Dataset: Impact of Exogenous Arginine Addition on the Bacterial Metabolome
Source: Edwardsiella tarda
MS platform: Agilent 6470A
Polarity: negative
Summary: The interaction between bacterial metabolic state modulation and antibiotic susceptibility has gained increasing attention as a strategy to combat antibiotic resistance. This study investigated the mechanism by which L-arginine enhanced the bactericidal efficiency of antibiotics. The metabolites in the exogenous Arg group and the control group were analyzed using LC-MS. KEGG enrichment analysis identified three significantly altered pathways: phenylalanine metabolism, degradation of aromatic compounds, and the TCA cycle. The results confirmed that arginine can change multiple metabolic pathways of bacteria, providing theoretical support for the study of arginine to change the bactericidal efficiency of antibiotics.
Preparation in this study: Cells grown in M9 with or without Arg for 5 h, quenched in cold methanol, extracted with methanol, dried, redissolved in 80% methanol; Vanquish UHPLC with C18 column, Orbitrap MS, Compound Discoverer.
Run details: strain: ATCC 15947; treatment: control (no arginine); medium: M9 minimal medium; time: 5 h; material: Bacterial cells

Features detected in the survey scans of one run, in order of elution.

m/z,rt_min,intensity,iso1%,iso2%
118.9913,5.40,2.1e6,-,-
277.1224,5.40,1.7e6,-,-
225.8967,5.40,1.3e6,-,-
613.3568,5.40,7.1e5,-,-
203.0918,5.40,5.6e5,-,-
381.0889,5.40,5.1e5,-,-
678.3471,5.40,5.0e5,-,-
1023.0285,5.40,4.8e5,120,-
136.0392,5.41,1.4e6,-,-
285.9082,5.41,1.2e6,-,-
118.0285,5.41,8.0e5,-,-
112.9891,5.41,6.6e5,-,-
405.2502,5.41,6.0e5,-,-
204.9923,5.41,5.9e5,-,-
255.0884,5.42,1.9e6,14,-
363.1196,5.42,1.8e6,20,-
628.2584,5.42,1.4e6,30,-
421.1364,5.42,1.2e6,-,-
375.1308,5.42,1.2e6,-,-
502.2881,5.42,1.1e6,-,-
172.0970,5.42,1.0e6,-,-
641.3632,5.42,8.6e5,-,-
549.3036,5.42,6.7e5,-,-
742.3642,5.42,6.6e5,-,-
767.8648,5.42,6.5e5,91,-
401.2400,5.42,6.1e5,-,-
550.2153,5.42,5.9e5,-,-
386.1582,5.42,5.1e5,-,-
179.0342,5.43,2.6e6,-,-
373.1150,5.43,2.3e6,18,-
257.0677,5.43,1.5e6,-,-
499.1234,5.43,1.5e6,26,-
428.2508,5.43,1.1e6,-,-
233.9302,5.43,8.4e5,-,-
592.2622,5.43,7.8e5,-,-
240.9737,5.43,7.5e5,-,-
151.0390,5.44,1.4e6,-,-
419.1205,5.44,1.4e6,-,-
358.1981,5.44,9.4e5,-,-
283.0834,5.45,1.3e6,-,-
458.2617,5.45,9.0e5,-,-
241.0727,5.45,7.4e5,-,-
356.1477,5.45,7.2e5,-,-
326.2082,5.45,5.0e5,-,-
701.3359,5.45,4.9e5,-,-
215.0820,5.47,2.0e6,12,-
529.2987,5.47,1.1e6,25,-
867.4959,5.47,8.1e5,50,-
233.1026,5.47,8.1e5,-,-
283.0700,5.47,7.4e5,-,-
867.4382,5.47,5.8e5,85,-
515.2829,5.47,5.1e5,-,-
316.1873,5.47,4.8e5,-,-
149.0234,5.48,4.4e6,-,-
773.3838,5.48,2.1e6,61,-
217.0118,5.48,1.5e6,-,-
286.1770,5.48,7.9e5,-,-
169.9908,5.48,7.4e5,-,-
126.0007,5.48,7.2e5,-,-
108.0442,5.48,6.8e5,-,-
196.9835,5.48,6.2e5,-,-
343.1984,5.48,5.6e5,-,-
856.4476,5.49,2.1e6,85,-
300.1925,5.49,1.3e6,-,-
216.9925,5.49,9.2e5,-,-
145.0069,5.49,8.1e5,-,-
442.1954,5.49,6.8e5,-,-
584.7846,5.50,3.6e6,64,-
295.9114,5.50,3.6e6,-,-
1170.5785,5.50,1.5e6,62,-
235.0032,5.50,9.4e5,-,-
442.2667,5.50,9.0e5,-,-
774.3868,5.50,8.4e5,-,-
961.4762,5.50,6.5e5,-,-
185.0810,5.50,6.1e5,-,-
243.1709,5.50,6.1e5,-,-
363.8993,5.50,5.9e5,-,-
285.8829,5.50,4.9e5,-,-
144.0655,5.51,3.9e6,-,-
221.0450,5.51,1.7e6,-,-
443.2510,5.51,1.6e6,-,-
499.2882,5.51,1.0e6,-,-
571.3092,5.51,6.2e5,-,-
631.3497,5.51,5.3e5,-,-
595.7757,5.51,5.2e5,-,-
144.9223,5.52,4.7e6,-,-
212.9966,5.52,2.8e6,-,-
186.9815,5.52,1.8e6,-,-
294.9515,5.52,1.3e6,-,-
658.3424,5.52,1.1e6,-,-
506.7468,5.52,1.0e6,66,-
387.2247,5.52,9.4e5,-,-
606.2780,5.52,7.0e5,-,-
972.4639,5.52,6.4e5,-,-
1014.5044,5.52,5.8e5,84,-
243.0274,5.52,5.5e5,-,-
209.9262,5.52,5.3e5,-,-
145.9224,5.52,5.3e5,-,-
372.1425,5.53,2.2e6,-,-
181.0471,5.53,1.3e6,-,-
